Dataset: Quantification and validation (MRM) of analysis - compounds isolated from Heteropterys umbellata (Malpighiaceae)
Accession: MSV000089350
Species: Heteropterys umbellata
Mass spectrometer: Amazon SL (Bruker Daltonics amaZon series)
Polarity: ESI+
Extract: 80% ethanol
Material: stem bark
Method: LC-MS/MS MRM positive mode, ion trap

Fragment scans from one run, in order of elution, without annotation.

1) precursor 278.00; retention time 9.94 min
278.23	76
277.92	999
277.03	667
276.82	588

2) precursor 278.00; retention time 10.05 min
278.38	18
277.92	999
277.01	764
276.81	518

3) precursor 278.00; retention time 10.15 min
278.38	17
277.96	999
276.12	327

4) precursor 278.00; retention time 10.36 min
278.27	358
277.96	999
276.04	12

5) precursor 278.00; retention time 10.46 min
277.94	999
276.04	15

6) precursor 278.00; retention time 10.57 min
278.16	462
277.97	999
277.09	565

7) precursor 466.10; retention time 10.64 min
464.04	999

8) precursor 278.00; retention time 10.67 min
278.16	378
277.98	999
277.23	24
277.12	193
276.71	24

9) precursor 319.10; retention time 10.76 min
319.08	999
317.12	251

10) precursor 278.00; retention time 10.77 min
278.10	52
277.91	999
277.13	249

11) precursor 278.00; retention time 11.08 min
278.10	47
277.96	999
277.40	131

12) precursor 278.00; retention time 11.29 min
278.38	52
278.11	257
277.93	999
276.12	519
275.15	142

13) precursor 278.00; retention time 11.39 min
278.37	220
278.13	122
277.95	999
276.12	477

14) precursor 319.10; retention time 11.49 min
319.21	307
319.04	999
317.07	280

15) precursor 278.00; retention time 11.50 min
278.34	184
278.12	348
277.95	999
276.11	49

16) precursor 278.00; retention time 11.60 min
278.25	206
278.09	999
276.15	27
275.08	25

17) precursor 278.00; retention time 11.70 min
278.18	437
277.94	999
275.08	29

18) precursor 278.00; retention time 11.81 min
278.13	120
277.96	999
277.12	403
276.66	52

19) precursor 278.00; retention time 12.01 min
278.00	999
276.11	153

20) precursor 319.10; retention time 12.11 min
319.21	185
319.06	999
316.97	242

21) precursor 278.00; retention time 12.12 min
277.99	999
277.09	437
276.78	100

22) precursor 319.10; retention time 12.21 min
319.28	129
319.04	999
317.11	40

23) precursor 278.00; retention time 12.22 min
278.07	999
276.33	39

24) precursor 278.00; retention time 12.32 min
278.06	999
276.34	45
276.11	23
275.95	58

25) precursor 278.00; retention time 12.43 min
278.04	999
276.10	814

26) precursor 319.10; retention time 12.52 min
319.07	999
317.07	129

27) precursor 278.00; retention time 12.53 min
278.23	554
277.92	999
276.11	589
275.62	332

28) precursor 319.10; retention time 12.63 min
319.28	72
319.05	999
317.22	41
317.09	319

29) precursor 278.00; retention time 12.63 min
278.24	336
278.07	999
276.15	51
275.62	154

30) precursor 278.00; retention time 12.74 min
278.21	100
278.04	999
276.17	29
275.91	86
